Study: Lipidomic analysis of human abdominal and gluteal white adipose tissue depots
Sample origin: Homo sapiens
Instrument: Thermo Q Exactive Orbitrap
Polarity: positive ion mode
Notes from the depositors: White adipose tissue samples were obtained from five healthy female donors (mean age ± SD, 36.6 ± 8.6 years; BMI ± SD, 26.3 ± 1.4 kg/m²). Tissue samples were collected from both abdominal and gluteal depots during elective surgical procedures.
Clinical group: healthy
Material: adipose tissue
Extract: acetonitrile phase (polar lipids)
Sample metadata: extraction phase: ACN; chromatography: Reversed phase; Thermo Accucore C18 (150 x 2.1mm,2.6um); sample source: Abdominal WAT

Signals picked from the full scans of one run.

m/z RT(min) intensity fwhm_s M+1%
655.572 9.36 6.7e4 185 -
546.402 9.36 5.8e4 19 -
558.403 9.36 5.5e4 21 -
999.517 9.40 5.2e5 11 47
766.536 9.40 5.1e5 11 -
771.573 9.40 3.6e5 35 -
640.588 9.40 3.6e5 16 42
383.316 9.40 2.5e5 16 -
1016.508 9.40 1.9e5 11 -
989.487 9.40 1.8e5 11 -
740.524 9.40 1.6e5 24 57
1051.480 9.40 1.2e5 11 -
674.413 9.40 7.9e4 190 -
315.254 9.40 6.2e4 185 -
341.269 9.40 5.8e4 128 -
475.311 9.40 5.6e4 27 -
558.473 9.45 4.6e5 13 38
592.458 9.45 3.6e5 13 -
586.505 9.45 1.0e5 11 -
521.658 9.45 8.0e4 46 -
376.270 9.45 7.9e4 195 -
663.455 9.45 7.2e4 169 -
301.293 9.45 6.7e4 35 -
657.587 9.45 6.4e4 190 -
527.906 9.45 6.4e4 48 -
551.504 9.45 6.3e4 91 -
784.512 9.49 5.3e5 14 47
806.493 9.49 3.5e5 14 41
585.356 9.49 2.0e5 11 -
577.520 9.49 1.8e5 24 -
433.368 9.49 1.4e5 16 -
786.543 9.54 2.5e5 30 43
834.527 9.58 6.3e5 11 50
856.509 9.58 3.3e5 11 -
590.599 9.58 1.6e5 14 -
716.557 9.58 1.4e5 22 -
878.817 9.58 8.8e4 212 -
429.261 9.58 6.4e4 158 -
838.560 9.63 6.1e5 16 59
410.857 9.63 7.3e4 11 -
558.438 9.63 6.6e4 46 -
862.626 9.72 4.1e5 11 -
793.593 9.72 3.6e5 19 -
752.559 9.72 2.9e5 14 -
854.489 9.76 3.3e5 14 -
898.554 9.76 2.9e5 14 58
603.535 9.76 2.3e5 16 -
702.537 9.76 1.3e5 62 -
866.781 9.76 1.3e5 140 -
712.609 9.76 1.1e5 57 -
311.258 9.76 1.0e5 236 -
273.185 9.76 9.0e4 214 -
742.534 9.81 5.3e5 8 -
889.529 9.81 5.2e5 14 -
783.514 9.81 4.8e5 14 -
861.531 9.81 4.5e5 16 33
739.597 9.81 3.1e5 11 -
828.616 9.81 2.9e5 14 55
940.526 9.81 2.7e5 14 -
771.620 9.81 2.0e5 11 -
820.584 9.81 2.0e5 14 -
856.582 9.81 1.7e5 14 -
270.215 9.81 1.3e5 126 -
268.199 9.81 1.1e5 289 -
825.774 9.81 1.1e5 57 -
314.277 9.81 9.2e4 24 -
813.497 9.81 8.6e4 11 -
327.217 9.81 8.4e4 14 -
744.495 9.85 3.8e5 16 42
906.608 9.85 3.3e5 14 -
929.519 9.85 1.8e5 14 -
851.505 9.85 1.2e5 19 -
267.172 9.85 1.1e5 428 -
446.348 9.85 1.1e5 124 -
411.173 9.85 7.0e4 180 -
385.347 9.90 4.7e5 14 -
955.757 9.90 1.8e5 75 80
298.246 9.90 1.1e5 420 -
526.362 9.90 9.0e4 177 -
638.573 9.90 8.7e4 24 -
259.191 9.90 8.0e4 32 -
341.233 9.90 7.7e4 238 -
518.493 9.94 3.9e5 14 -
769.593 9.94 3.4e5 22 -
784.646 9.94 2.9e5 46 -
865.769 9.94 8.9e4 123 -
518.432 9.94 8.8e4 19 -
816.592 9.99 6.0e5 11 46
754.573 9.99 4.0e5 14 -
807.066 9.99 2.8e5 11 -
806.062 9.99 2.3e5 16 -
767.064 9.99 1.9e5 16 -
942.543 9.99 1.8e5 30 -
823.758 9.99 1.2e5 188 -
726.626 9.99 1.0e5 27 -
371.327 9.99 9.9e4 110 -
838.559 10.03 6.4e5 13 45
864.517 10.03 4.2e5 14 -
878.520 10.03 3.9e5 13 -
792.550 10.03 3.7e5 27 130
900.504 10.03 3.6e5 11 46
891.546 10.03 3.4e5 14 -
768.047 10.03 3.2e5 16 -
922.479 10.03 1.6e5 27 -
376.306 10.03 1.4e5 559 -
388.255 10.03 1.3e5 457 -
907.498 10.03 1.2e5 14 -
974.484 10.03 1.1e5 14 -
762.506 10.08 6.3e5 11 48
836.544 10.08 5.3e5 14 -
984.514 10.08 4.7e5 16 39
690.508 10.08 4.6e5 14 34
758.438 10.08 3.0e5 16 -
784.487 10.08 2.8e5 19 -
815.044 10.08 2.5e5 11 -
933.516 10.08 2.0e5 19 -
1052.502 10.08 1.8e5 11 -
821.587 10.08 1.3e5 11 -
838.750 10.08 1.3e5 153 -
950.802 10.08 1.0e5 49 -
362.290 10.08 9.4e4 257 -
268.212 10.08 9.3e4 292 -
522.598 10.12 3.4e5 22 47
776.543 10.12 2.8e5 16 69
719.599 10.12 1.2e5 11 -
291.195 10.12 1.1e5 67 -
253.180 10.12 7.6e4 22 -
315.253 10.17 7.3e4 27 -
818.605 10.21 6.2e5 27 59
439.151 10.21 7.0e4 11 -
519.439 10.26 1.9e5 43 -
422.327 10.26 1.0e5 33 -
433.332 10.26 9.0e4 14 -
551.504 10.26 7.0e4 14 -
764.520 10.30 2.9e5 19 48
351.099 10.30 1.1e5 30 -
425.135 10.30 1.1e5 27 -
294.241 10.30 1.0e5 27 -
852.796 10.30 8.9e4 30 -
364.342 10.30 8.8e4 32 -
738.506 10.35 6.1e5 14 40
770.511 10.35 5.5e5 14 44
822.543 10.35 4.0e5 16 -
822.600 10.35 1.4e5 22 -
882.558 10.35 1.3e5 11 -
784.682 10.35 1.2e5 16 -
825.774 10.35 9.2e4 22 -
328.257 10.35 8.6e4 32 -
521.658 10.35 8.4e4 16 -
791.080 10.39 6.1e5 11 -
860.571 10.39 6.0e5 13 29
856.543 10.39 5.8e5 13 53
778.073 10.39 4.3e5 13 100
911.570 10.39 4.1e5 16 42
782.078 10.39 3.9e5 8 -
531.487 10.39 3.6e5 11 -
804.527 10.39 3.6e5 11 -
764.605 10.39 3.0e5 11 -
784.525 10.39 2.3e5 19 -
834.557 10.39 1.7e5 19 -
640.393 10.39 1.5e5 56 -
924.529 10.39 1.3e5 11 -
394.301 10.39 1.1e5 30 -
439.315 10.39 1.0e5 19 -
753.671 10.44 6.2e5 16 43
751.602 10.44 2.4e5 14 -
767.505 10.44 1.7e5 11 -
544.423 10.44 1.3e5 89 -
610.540 10.44 9.9e4 27 -
370.295 10.44 9.8e4 32 -
626.216 10.44 8.3e4 22 -
712.527 10.48 4.3e5 16 45
818.569 10.48 2.0e5 13 -
862.555 10.48 1.8e5 11 -
531.442 10.48 1.0e5 19 -
849.775 10.48 9.5e4 49 -
473.399 10.53 5.2e5 16 -
352.246 10.53 1.5e5 57 -
877.805 10.53 1.1e5 110 -
261.111 10.53 8.0e4 27 -
251.000 10.53 7.2e4 24 -
780.634 10.57 5.8e5 16 47
546.487 10.57 3.7e5 11 -
739.574 10.57 2.5e5 16 -
528.499 10.57 1.2e5 38 -
556.860 10.57 1.2e5 32 -
634.878 10.57 1.1e5 11 -
515.892 10.57 1.1e5 32 -
270.978 10.57 1.0e5 43 -
442.302 10.57 1.0e5 48 -
290.867 10.57 9.3e4 27 -
336.311 10.57 9.2e4 65 -
533.455 10.62 2.3e5 37 -
464.374 10.62 1.2e5 38 -
324.217 10.62 1.2e5 57 -
820.622 10.66 3.8e5 19 52
858.559 10.66 2.1e5 21 -
642.532 10.66 1.5e5 124 -
797.620 10.66 1.3e5 13 -
865.767 10.66 1.1e5 35 -
647.487 10.66 9.3e4 13 -
794.510 10.71 4.8e5 19 53
561.450 10.71 4.2e5 13 -
638.610 10.71 2.2e5 13 -
900.531 10.71 2.1e5 16 45
850.538 10.71 1.2e5 13 -
813.609 10.71 1.2e5 16 -
730.539 10.71 1.1e5 27 -
373.296 10.71 1.0e5 497 -
742.505 10.75 6.4e5 13 42
680.542 10.75 6.3e5 11 -
663.502 10.75 6.3e5 11 -
731.493 10.75 6.2e5 11 -
836.480 10.75 5.4e5 13 39
593.419 10.75 5.0e5 16 31
776.559 10.75 4.2e5 16 77
601.525 10.75 3.0e5 24 -
383.316 10.75 2.2e5 19 -
862.492 10.75 1.8e5 11 -
583.512 10.75 1.8e5 19 -
655.570 10.75 1.6e5 70 -
762.544 10.75 1.5e5 11 -
390.322 10.75 1.5e5 428 -
439.315 10.75 1.4e5 24 -
253.180 10.75 1.0e5 29 -
640.897 10.75 1.0e5 21 -
370.129 10.75 7.9e4 29 -
856.507 10.80 4.6e5 13 42
668.620 10.80 4.3e5 16 37
607.392 10.80 3.7e5 11 -
753.424 10.80 3.1e5 11 -
605.551 10.80 2.8e5 13 -
1075.712 10.80 2.4e5 13 59
904.467 10.80 2.2e5 11 -
1045.652 10.80 1.7e5 11 -
698.594 10.80 1.3e5 113 -
304.154 10.80 1.2e5 56 -
511.473 10.80 1.1e5 27 -
280.235 10.80 9.3e4 57 -
432.333 10.80 9.2e4 65 -
856.584 10.84 4.4e5 13 48
924.494 10.84 1.7e5 11 -
389.254 10.84 1.2e5 35 -
505.391 10.84 1.1e5 19 -
674.411 10.84 1.1e5 70 -
311.258 10.84 1.0e5 35 -
362.290 10.84 9.7e4 29 -
285.243 10.84 8.8e4 324 -
547.473 10.88 2.1e5 11 -
515.892 10.93 1.2e5 11 -
556.861 10.93 1.1e5 13 -
587.465 10.97 3.8e5 13 -
582.511 10.97 2.6e5 24 -
613.481 10.97 2.3e5 11 -
608.526 10.97 2.0e5 16 -
358.201 10.97 1.7e5 11 -
464.374 10.97 1.1e5 13 -
610.541 10.97 1.1e5 13 -
553.391 11.02 9.8e4 35 -
812.478 11.06 5.3e5 11 41
834.560 11.06 2.8e5 11 -
518.407 11.06 9.8e4 35 -
849.775 11.06 9.4e4 11 -
815.579 11.06 9.4e4 13 -
461.328 11.06 9.4e4 13 -
877.573 11.11 6.3e5 16 31
778.571 11.11 4.4e5 19 -
893.562 11.11 2.8e5 13 -
598.505 11.11 1.9e5 21 -
550.218 11.15 4.8e5 13 48
761.496 11.15 4.6e5 13 -
880.536 11.15 3.6e5 13 29
902.518 11.15 2.6e5 16 -
775.073 11.15 2.0e5 11 -
782.059 11.15 1.9e5 11 -
802.573 11.15 1.6e5 16 -
270.215 11.15 1.2e5 35 -
593.945 11.15 1.0e5 35 -
252.189 11.15 1.0e5 89 -
683.602 11.15 8.8e4 46 -
704.558 11.20 5.8e5 11 47
848.558 11.20 3.9e5 14 -
866.533 11.20 3.8e5 13 -
816.563 11.20 3.6e5 11 94
634.541 11.20 3.4e5 21 -
986.528 11.20 3.1e5 19 57
725.559 11.20 2.9e5 46 -
639.497 11.20 2.7e5 19 -
820.582 11.20 2.2e5 27 -
892.529 11.20 1.5e5 14 -
358.369 11.20 1.1e5 411 -
371.327 11.20 1.1e5 45 -
852.795 11.20 9.9e4 32 -
571.461 11.20 9.7e4 80 -
858.599 11.24 4.1e5 16 39
753.564 11.24 3.4e5 13 -
795.069 11.24 2.8e5 11 -
759.073 11.24 2.7e5 14 -
917.559 11.24 1.7e5 14 -
488.359 11.24 1.4e5 377 -
892.795 11.24 1.3e5 129 -
956.763 11.24 9.0e4 24 -
758.602 11.29 3.0e5 14 -
770.510 11.33 3.8e5 13 -
768.080 11.33 1.4e5 13 -
273.262 11.33 1.3e5 1309 -
821.579 11.38 2.3e5 27 -
924.496 11.38 8.8e4 19 -
356.288 11.38 8.4e4 19 -
429.262 11.38 8.3e4 51 -
760.530 11.42 5.8e5 19 -
766.536 11.42 5.3e5 13 52
439.316 11.42 1.0e5 312 -
476.330 11.42 9.2e4 259 -
818.606 11.47 4.2e5 16 62
762.503 11.47 3.8e5 13 -
608.525 11.47 2.2e5 11 -
613.481 11.47 2.1e5 11 -
736.529 11.47 1.9e5 19 -
781.086 11.47 1.4e5 11 -
432.333 11.47 8.1e4 19 -
280.235 11.47 7.3e4 40 -
944.560 11.51 5.9e5 16 52
866.539 11.51 5.6e5 16 -
809.650 11.51 2.9e5 27 -
706.573 11.51 2.7e5 13 -
365.278 11.51 2.3e5 59 -
550.630 11.51 2.0e5 19 -
1012.542 11.51 1.9e5 16 64
928.533 11.51 1.7e5 13 -
688.527 11.51 1.6e5 16 -
689.535 11.51 1.4e5 19 -
577.519 11.51 1.2e5 13 -
544.424 11.51 1.0e5 72 -
558.437 11.51 9.7e4 35 -
794.568 11.56 5.4e5 13 -
880.507 11.56 2.4e5 11 -
787.507 11.56 2.3e5 16 -
906.553 11.56 1.4e5 13 -
610.539 11.56 1.2e5 13 -
637.469 11.56 1.1e5 267 81
461.329 11.56 1.1e5 403 -
948.491 11.56 1.0e5 11 -
627.538 11.56 9.6e4 13 -
825.772 11.56 9.5e4 40 -
363.293 11.56 9.1e4 67 -
326.233 11.56 8.8e4 22 -
490.375 11.56 8.4e4 38 -
390.322 11.60 1.2e5 457 -
839.632 11.60 1.1e5 19 -
644.495 11.60 9.9e4 59 -
294.241 11.60 9.5e4 113 -
686.559 11.65 2.0e5 24 -
551.504 11.65 8.5e4 53 -
454.293 11.69 1.2e5 1307 -
311.930 11.69 9.6e4 27 -
518.407 11.69 9.0e4 1107 -
774.546 11.74 3.4e5 16 54
796.526 11.74 1.6e5 13 -
591.461 11.74 1.5e5 11 -
385.211 11.74 1.5e5 358 -
586.504 11.74 1.3e5 11 -
253.180 11.74 1.1e5 54 -
362.291 11.74 9.7e4 653 -
298.246 11.74 8.0e4 24 -
325.237 11.74 7.2e4 40 -
391.108 11.74 6.8e4 24 -
788.519 11.78 6.3e5 13 45
837.620 11.78 4.6e5 19 -
759.609 11.78 1.7e5 16 -
772.544 11.78 1.6e5 56 -
553.391 11.78 8.5e4 54 -
856.508 11.83 2.3e5 11 -
844.607 11.83 1.6e5 13 -
816.592 11.87 4.1e5 16 50
820.622 11.87 3.4e5 29 48
422.883 11.87 1.1e5 29 -
400.182 11.87 9.1e4 113 -
426.842 11.87 7.4e4 24 -
575.492 11.92 3.0e5 13 -
834.560 11.92 3.0e5 19 47
568.579 11.92 1.5e5 13 -
797.656 11.92 1.1e5 29 -
424.897 11.92 8.9e4 27 -
902.548 11.92 8.7e4 11 -
615.958 11.92 7.8e4 37 -
368.883 11.96 1.8e5 472 -
984.706 11.96 1.3e5 19 -
272.945 11.96 1.2e5 568 -
700.575 11.96 1.0e5 43 -
369.888 11.96 9.4e4 24 -
308.280 11.96 8.3e4 75 -
733.623 12.00 4.3e5 21 43
824.617 12.00 2.0e5 16 47
417.346 12.00 9.1e4 13 -
504.391 12.00 8.7e4 594 -
306.852 12.00 8.5e4 27 -
455.314 12.00 8.4e4 29 -
794.571 12.05 2.6e5 11 -
958.690 12.05 2.6e5 11 -
